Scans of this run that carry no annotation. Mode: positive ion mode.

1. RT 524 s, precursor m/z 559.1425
147.080 52;
173.138 40;
239.175 63;
258.169 66;
286.942 47;
288.924 54;
325.150 49;
331.153 41;
339.961 43;
371.224 44;
375.107 53;
385.661 47;
432.154 53;
455.303 54;
456.361 46;
458.225 44;
459.180 56;
489.920 51;
491.330 53;
502.194 43;
521.314 66;
523.935 47;
545.310 51;
557.307 100;
557.413 48

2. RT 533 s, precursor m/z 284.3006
84.926 52;
116.107 53;
125.101 52;
129.990 56;
131.107 47;
135.118 51;
145.096 54;
163.142 65;
173.133 57;
177.159 51;
178.184 57;
187.040 53;
193.190 46;
221.230 44;
222.107 48;
246.117 54;
247.242 44;
252.129 61;
255.936 44;
265.185 46;
266.265 100;
268.289 47;
273.912 75;
282.272 48

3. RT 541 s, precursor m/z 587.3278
90.972 8;
107.084 7;
108.055 9;
151.077 7;
170.077 8;
209.121 10;
226.950 8;
243.951 10;
269.705 10;
291.226 8;
303.235 7;
309.327 7;
324.096 8;
337.158 8;
339.137 100;
339.224 8;
340.141 13;
341.138 8;
428.208 22;
435.217 7;
447.910 9;
464.870 8;
469.222 7;
518.251 9;
530.263 9;
584.428 8;
585.348 9;
585.457 8

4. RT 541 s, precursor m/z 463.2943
147.077 42;
148.998 57;
163.073 51;
219.089 54;
226.027 48;
237.114 47;
266.151 47;
291.192 42;
299.135 42;
302.227 58;
307.827 43;
309.302 47;
324.985 47;
327.145 51;
337.229 43;
340.266 49;
355.240 63;
371.193 46;
373.217 42;
393.217 100;
395.292 55;
415.195 52;
445.273 53;
445.369 59;
460.276 45;
461.265 51;
461.314 43

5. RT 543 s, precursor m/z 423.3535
121.098 68;
160.110 74;
191.090 73;
201.083 56;
221.188 68;
227.199 68;
239.144 61;
240.103 64;
250.879 70;
269.153 80;
288.926 100;
291.087 71;
301.142 64;
313.866 58;
331.236 65;
347.243 53;
364.270 55;
380.286 62;
381.288 62;
383.226 77;
385.254 79;
387.288 71;
407.377 70;
420.143 41

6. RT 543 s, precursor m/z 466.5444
165.089 32;
178.131 38;
187.149 30;
197.233 30;
214.118 39;
249.142 36;
283.179 31;
300.131 36;
312.985 30;
327.116 41;
327.919 42;
341.239 32;
364.129 37;
385.223 37;
405.299 36;
419.884 32;
447.240 38;
453.330 42;
463.267 100;
463.759 40;
464.304 33

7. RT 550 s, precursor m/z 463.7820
124.972 69;
134.097 78;
153.097 74;
158.964 76;
165.084 78;
177.092 76;
184.893 87;
189.013 87;
207.134 76;
235.139 82;
244.128 69;
256.962 100;
316.265 69;
328.799 70;
345.325 80;
393.210 59;
394.082 70;
397.003 83;
398.238 65;
416.270 69;
427.351 70;
445.367 85;
446.379 63;
461.276 70;
461.815 82

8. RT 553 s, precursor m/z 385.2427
95.084 35;
129.990 48;
143.060 33;
151.111 50;
165.010 38;
166.938 38;
177.126 49;
199.144 38;
245.062 32;
271.309 41;
295.067 34;
332.179 49;
342.840 47;
343.773 41;
365.783 45;
371.221 63;
376.928 34;
382.334 40;
382.369 35;
382.442 30;
383.206 100;
383.240 74;
383.282 38;
383.458 29

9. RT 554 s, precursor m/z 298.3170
116.109 9;
185.885 6;
225.217 7;
238.253 5;
239.255 6;
245.876 6;
246.026 7;
247.865 8;
252.885 5;
256.262 100;
257.266 25;
258.281 7;
260.088 6;
279.164 8;
283.175 7;
283.199 8

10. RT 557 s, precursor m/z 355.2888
150.825 4;
160.887 3;
187.056 4;
221.132 6;
230.212 3;
249.186 4;
277.129 4;
279.191 3;
286.993 4;
313.292 4;
332.304 8;
353.245 100

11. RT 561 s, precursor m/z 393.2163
121.993 58;
149.148 77;
191.142 61;
229.840 59;
240.186 58;
257.077 59;
331.265 64;
355.233 59;
362.210 90;
378.387 51;
390.164 100;
391.190 39;
391.248 68;
391.329 54

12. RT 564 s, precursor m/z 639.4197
151.072 86;
177.089 58;
199.101 62;
226.952 66;
243.948 52;
255.245 74;
268.145 58;
271.050 55;
295.200 63;
307.248 48;
364.935 53;
366.949 58;
399.235 64;
415.175 52;
425.235 49;
427.171 67;
455.282 58;
526.777 53;
552.785 55;
554.302 53;
569.313 74;
636.360 48;
637.184 67;
637.376 100;
637.415 88

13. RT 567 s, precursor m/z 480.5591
147.039 57;
159.047 81;
160.085 57;
166.086 71;
169.103 87;
189.101 76;
226.950 67;
266.180 62;
274.977 56;
294.182 75;
323.899 95;
329.182 75;
342.317 63;
365.928 57;
381.269 65;
382.276 59;
442.300 59;
462.303 60;
478.317 100

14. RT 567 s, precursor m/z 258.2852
112.040 100;
178.054 88;
195.999 63;
204.174 58;
221.167 58;
232.871 60;
240.180 60;
256.158 79

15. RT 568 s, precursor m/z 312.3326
114.076 57;
143.110 60;
154.855 76;
201.177 59;
219.870 60;
226.944 68;
232.894 63;
247.912 62;
253.135 94;
269.244 67;
272.885 59;
292.917 71;
310.134 52;
310.315 100

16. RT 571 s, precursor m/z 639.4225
139.077 55;
198.987 78;
215.086 58;
220.928 55;
226.216 56;
226.953 41;
283.270 100;
301.177 70;
306.126 84;
309.184 72;
311.294 59;
325.869 83;
336.934 63;
356.198 58;
358.267 64;
358.772 69;
389.242 55;
413.316 55;
414.093 78;
437.792 64;
437.879 56;
469.296 59;
511.321 55;
560.237 56;
569.302 50;
622.391 61;
637.387 59;
637.459 58

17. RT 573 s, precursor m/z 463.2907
133.103 16;
186.081 16;
191.134 18;
201.092 18;
217.117 17;
226.956 20;
229.189 20;
230.109 18;
268.925 16;
294.199 18;
326.063 16;
327.948 23;
341.199 17;
359.254 22;
393.206 15;
399.299 18;
401.386 18;
446.366 25;
460.226 18;
460.802 18;
463.292 100

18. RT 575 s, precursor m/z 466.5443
155.071 78;
214.250 68;
226.962 76;
240.270 100;
267.211 70;
304.252 90;
364.316 81;
379.089 73;
399.236 71;
425.285 71;
430.911 59;
449.374 61;
463.260 85;
463.317 83;
464.275 92;
464.309 42

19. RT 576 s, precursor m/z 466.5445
129.990 69;
155.104 50;
167.072 59;
197.152 53;
226.947 55;
265.953 65;
270.320 47;
279.175 47;
301.222 51;
326.214 47;
329.252 55;
331.161 55;
332.949 62;
345.107 49;
426.119 58;
463.254 64;
463.294 36;
463.765 54;
464.287 100;
464.742 64

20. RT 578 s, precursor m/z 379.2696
107.967 34;
110.979 36;
129.075 28;
149.026 100;
155.907 30;
159.972 27;
175.959 33;
203.109 26;
204.911 26;
211.928 35;
226.944 36;
240.905 31;
243.941 21;
244.832 29;
244.919 26;
245.087 26;
254.092 36;
265.979 31;
279.174 26;
318.946 26;
327.296 29;
349.208 35;
364.179 26;
367.735 41;
376.330 29;
377.287 27

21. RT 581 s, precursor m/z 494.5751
135.007 66;
141.098 69;
149.022 83;
151.033 59;
178.118 43;
219.174 77;
224.075 51;
226.949 75;
270.910 46;
283.079 66;
287.148 46;
288.916 63;
314.223 66;
327.192 47;
385.216 64;
393.234 52;
409.171 48;
418.316 52;
427.163 46;
430.914 49;
453.776 45;
463.391 61;
464.278 54;
487.237 45;
489.810 55;
491.291 54;
492.294 100;
492.543 73

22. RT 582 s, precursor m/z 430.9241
133.961 10;
149.017 7;
155.084 7;
158.967 14;
175.145 7;
177.108 8;
198.877 8;
203.047 6;
213.034 7;
226.952 100;
230.131 8;
260.079 7;
292.924 7;
329.215 9;
343.143 7;
359.108 8;
361.231 11;
362.927 5;
372.249 7;
409.216 7;
410.424 6;
413.859 6;
415.252 35;
428.229 6;
429.170 14;
429.317 27

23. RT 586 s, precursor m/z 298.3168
62.086 74;
133.087 80;
158.966 74;
184.884 63;
194.156 81;
194.886 93;
225.044 70;
229.217 96;
240.235 81;
255.124 85;
256.940 76;
257.251 65;
258.289 87;
263.945 76;
279.078 65;
282.918 100;
283.239 85

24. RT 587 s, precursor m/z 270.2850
109.102 96;
135.007 71;
151.114 90;
160.988 78;
184.888 84;
227.223 84;
237.185 82;
251.090 100;
251.201 76;
252.268 61

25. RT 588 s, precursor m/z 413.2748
189.025 16;
197.024 19;
209.038 17;
214.247 13;
289.217 14;
300.111 21;
314.855 13;
339.192 16;
345.904 12;
349.191 16;
359.399 13;
371.166 11;
410.328 12;
410.475 100;
411.302 26;
411.389 16;
411.474 60

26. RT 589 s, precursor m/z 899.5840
165.090 45;
189.093 68;
207.098 45;
211.071 55;
219.010 43;
226.955 74;
229.120 91;
295.132 100;
297.177 43;
362.927 83;
379.260 57;
397.243 50;
411.288 47;
463.247 44;
463.491 50;
477.256 60;
508.581 83;
509.590 64;
515.385 46;
531.304 55;
532.310 56;
599.363 59;
665.423 46;
681.411 43;
815.544 43;
894.502 43;
896.527 45;
897.546 68

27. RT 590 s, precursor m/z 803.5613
135.088 7;
195.123 9;
226.952 14;
229.127 7;
242.081 8;
245.063 7;
254.871 7;
270.986 8;
273.152 9;
276.045 8;
301.148 7;
333.171 8;
345.212 7;
410.476 17;
411.297 7;
411.472 10;
413.268 100;
413.337 8;
414.271 56;
415.274 16;
451.470 9;
489.979 9;
566.872 7;
582.271 8;
702.857 7;
769.051 7;
770.398 7;
799.476 10

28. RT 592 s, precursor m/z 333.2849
93.069 16;
105.066 10;
117.080 14;
119.085 15;
121.102 17;
131.090 10;
133.104 10;
135.119 12;
147.112 17;
148.083 10;
155.084 10;
161.132 24;
163.144 10;
175.112 17;
176.147 9;
177.025 9;
235.169 14;
245.224 17;
249.184 17;
251.195 13;
263.202 10;
269.226 35;
270.242 10;
274.182 13;
287.237 53;
289.247 12;
295.095 11;
333.280 100

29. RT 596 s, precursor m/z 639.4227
147.119 54;
155.076 65;
185.132 59;
215.180 53;
226.947 57;
256.943 61;
269.990 47;
283.261 43;
288.918 73;
362.927 49;
391.200 53;
404.931 55;
430.915 57;
431.919 50;
436.211 58;
442.443 51;
444.346 59;
465.347 53;
569.310 42;
572.438 68;
606.908 72;
608.875 57;
637.361 58;
637.412 36;
637.444 100

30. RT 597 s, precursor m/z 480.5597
151.075 52;
172.077 73;
227.953 66;
270.318 69;
320.196 66;
323.302 48;
325.069 67;
325.219 60;
345.903 52;
353.185 67;
364.887 62;
370.865 53;
393.969 56;
413.269 100;
414.283 62;
415.270 52;
430.320 51;
441.297 51;
444.313 58;
448.227 73;
465.326 48;
478.276 74;
478.352 48

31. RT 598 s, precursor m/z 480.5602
74.948 63;
133.118 51;
147.082 53;
161.139 39;
195.160 44;
197.125 39;
215.189 52;
227.003 42;
227.027 51;
244.245 42;
309.295 42;
312.281 45;
345.089 54;
402.040 52;
405.415 42;
411.320 42;
412.330 44;
413.362 100;
418.061 43;
441.405 70;
444.405 48;
445.782 61;
450.417 40;
460.408 54;
466.265 42;
471.938 59;
474.905 51;
477.396 53

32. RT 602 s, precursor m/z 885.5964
226.949 3;
301.139 2;
413.265 31;
414.268 9;
494.569 3;
495.299 100;
495.564 3;
496.302 34;
497.302 6;
883.574 3

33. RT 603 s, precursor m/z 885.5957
226.949 2;
302.143 2;
362.934 3;
413.265 38;
414.270 9;
415.270 3;
494.560 6;
495.300 100;
496.301 41;
497.303 6;
883.572 4

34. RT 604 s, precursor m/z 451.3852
131.086 8;
142.088 11;
161.054 13;
161.130 8;
189.011 9;
201.019 8;
218.094 9;
250.908 8;
252.860 9;
267.152 11;
301.148 7;
344.143 10;
350.005 7;
385.029 11;
393.206 8;
394.210 7;
395.143 8;
402.815 9;
413.266 100;
413.326 5;
414.278 20;
419.241 11;
419.746 8;
429.305 10;
448.468 6;
448.770 8;
449.292 8

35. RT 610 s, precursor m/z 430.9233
159.041 15;
203.145 6;
227.062 100;
228.070 8;
229.062 8;
247.146 7;
253.004 6;
275.797 6;
303.209 7;
315.318 6;
316.317 5;
345.363 6;
361.352 7;
369.346 7;
387.425 6;
389.175 8;
411.425 7;
415.446 12;
417.472 7;
428.493 42;
429.406 12

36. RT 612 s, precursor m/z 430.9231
157.928 9;
159.041 10;
161.046 9;
162.096 8;
174.135 8;
177.196 8;
179.213 7;
181.161 12;
184.976 7;
199.912 7;
203.986 7;
208.227 7;
227.060 100;
229.068 8;
241.269 7;
279.283 7;
301.288 8;
307.093 8;
319.022 7;
321.020 7;
343.290 7;
363.095 13;
397.426 9;
415.449 10;
416.449 7;
427.494 7;
428.427 10;
428.492 30

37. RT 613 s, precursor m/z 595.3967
119.142 62;
143.153 78;
184.978 76;
203.247 83;
206.218 60;
213.177 60;
244.076 78;
252.998 68;
261.220 81;
316.333 75;
328.092 71;
363.097 76;
432.061 64;
441.505 92;
457.067 76;
458.080 60;
459.057 64;
464.181 71;
479.571 67;
525.064 60;
525.538 67;
526.543 81;
527.558 100;
531.204 65;
531.956 60;
581.293 81;
592.879 64;
593.646 57

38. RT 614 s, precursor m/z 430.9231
129.132 4;
133.147 6;
149.101 5;
149.120 5;
159.040 20;
165.210 6;
184.981 5;
226.744 6;
227.061 100;
228.058 7;
229.064 5;
259.277 5;
262.144 5;
266.094 4;
291.248 5;
292.285 5;
295.093 6;
303.218 5;
321.021 5;
345.284 5;
363.097 12;
367.336 6;
397.397 6;
415.452 7;
416.443 4;
428.442 4;
428.488 16;
429.374 5

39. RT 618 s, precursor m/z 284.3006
90.996 80;
139.146 82;
149.017 66;
160.173 88;
181.205 75;
184.930 88;
214.272 82;
215.936 66;
218.948 68;
218.971 100;
225.966 64;
227.009 88;
239.819 66;
240.206 63;
243.947 98;
244.913 73;
261.936 98;
273.284 70;
281.265 79;
282.344 75

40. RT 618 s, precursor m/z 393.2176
127.998 42;
149.057 100;
186.939 45;
189.133 44;
228.014 51;
245.172 45;
255.053 49;
292.259 52;
324.365 52;
391.284 33

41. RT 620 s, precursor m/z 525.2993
157.038 38;
178.161 31;
184.935 32;
185.931 32;
190.941 29;
224.961 32;
227.006 33;
235.187 28;
266.017 29;
267.262 28;
275.175 32;
320.944 51;
361.219 29;
364.214 33;
388.833 44;
388.946 100;
389.442 45;
435.331 28;
456.395 37;
456.944 43;
479.917 38;
522.470 52;
522.671 52;
522.721 91;
523.392 29;
523.440 52;
523.724 33

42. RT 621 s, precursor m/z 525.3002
184.887 33;
196.111 39;
227.205 41;
238.902 31;
242.927 33;
257.033 40;
271.326 37;
281.174 46;
284.293 40;
301.091 32;
320.861 36;
323.134 47;
346.792 34;
388.860 41;
420.461 51;
429.169 35;
441.783 38;
479.242 39;
480.503 31;
483.366 35;
505.309 34;
507.351 35;
507.557 31;
520.553 32;
522.333 28;
522.595 100;
523.287 42;
523.596 57

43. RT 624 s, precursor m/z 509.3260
137.061 11;
155.069 16;
186.089 10;
226.951 10;
239.185 11;
241.045 11;
242.285 10;
252.879 10;
257.093 11;
270.985 12;
282.313 12;
287.159 11;
306.895 21;
308.904 17;
309.195 14;
326.894 10;
330.926 11;
374.229 13;
381.184 22;
391.886 10;
442.309 26;
453.798 11;
500.034 10;
506.290 12;
506.347 10;
507.216 22;
507.327 100;
507.807 32

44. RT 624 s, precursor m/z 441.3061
99.041 52;
165.011 52;
170.049 56;
184.104 50;
209.116 42;
213.112 42;
214.113 46;
231.077 42;
238.905 94;
269.957 55;
274.070 42;
295.170 51;
301.181 60;
303.135 44;
315.152 55;
371.213 49;
372.810 50;
375.200 67;
438.244 100;
438.300 67;
439.217 55;
439.262 38;
439.327 36

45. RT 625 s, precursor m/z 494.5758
91.077 36;
158.970 46;
213.072 32;
226.951 100;
242.278 38;
261.175 35;
270.314 30;
272.324 29;
288.916 35;
315.979 35;
326.157 29;
358.954 29;
362.920 83;
380.812 29;
397.267 29;
423.245 29;
427.294 54;
429.299 68;
437.243 34;
459.792 36;
463.274 30;
471.813 50;
488.689 28;
491.285 41;
492.261 34;
492.307 57;
492.418 29;
492.556 93

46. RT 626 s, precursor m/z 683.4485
111.082 55;
117.093 76;
175.957 61;
189.030 51;
226.954 99;
315.159 58;
321.851 50;
331.174 70;
340.358 49;
341.020 73;
341.354 53;
342.374 74;
346.781 68;
347.259 55;
352.400 51;
354.316 53;
362.935 65;
388.835 49;
393.902 50;
481.870 55;
547.242 63;
570.075 62;
613.314 53;
617.378 50;
664.455 61;
679.505 62;
681.428 100;
681.841 61

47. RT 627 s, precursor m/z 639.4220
145.088 43;
158.962 42;
177.124 37;
190.124 39;
226.960 40;
240.230 38;
255.220 38;
257.014 48;
283.267 86;
301.175 51;
311.303 41;
312.307 43;
364.936 37;
407.165 39;
419.221 47;
435.301 58;
440.988 37;
489.780 44;
506.782 39;
556.865 51;
559.277 39;
570.311 71;
571.263 37;
618.431 54;
619.489 40;
635.113 38;
637.405 100;
637.470 57

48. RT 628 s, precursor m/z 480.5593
154.965 12;
169.085 12;
185.083 13;
226.947 13;
240.924 12;
256.265 22;
258.275 12;
266.057 13;
266.278 11;
289.216 14;
290.073 13;
320.865 12;
343.143 11;
343.221 13;
370.274 16;
412.172 13;
413.270 20;
437.275 13;
440.265 12;
440.941 19;
441.296 100;
442.299 39;
458.750 14;
464.524 12;
477.211 12;
477.272 13;
478.473 12;
478.782 14

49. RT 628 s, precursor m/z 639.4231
112.049 65;
128.964 57;
158.967 61;
162.994 72;
165.018 79;
195.059 69;
197.171 65;
220.148 57;
226.950 57;
243.942 64;
252.872 74;
303.905 57;
346.792 57;
365.190 63;
372.164 74;
401.953 67;
458.937 63;
510.565 64;
518.334 61;
540.270 61;
558.975 92;
569.310 100;
570.317 61;
602.855 57;
607.364 76;
618.588 61;
636.434 61;
636.914 58

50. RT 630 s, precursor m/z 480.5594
172.066 10;
177.089 13;
201.055 8;
226.944 9;
228.223 10;
243.278 10;
254.283 8;
256.265 23;
333.818 10;
358.795 10;
438.334 9;
439.297 8;
441.298 100;
441.377 10;
442.301 36;
444.908 9;
465.536 11;
477.790 12;
478.212 11;
478.504 8;
479.030 11

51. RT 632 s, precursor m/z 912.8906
158.965 7;
203.061 8;
206.176 8;
209.041 8;
226.954 21;
227.956 8;
262.905 8;
270.320 7;
270.969 8;
280.259 10;
353.214 8;
362.923 10;
403.011 7;
418.047 10;
472.834 8;
494.144 7;
494.566 100;
495.569 61;
496.573 18;
519.249 10;
529.838 8;
559.248 11;
568.900 8;
622.257 7;
707.881 9;
715.437 7;
797.286 7;
868.394 7

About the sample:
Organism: Cyanobacteria
Acquired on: maXis
Preparation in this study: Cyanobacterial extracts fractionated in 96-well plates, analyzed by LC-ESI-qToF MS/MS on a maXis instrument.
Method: LC-ESI-qToF MS/MS, maXis
Data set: Cyanobacteria
MassIVE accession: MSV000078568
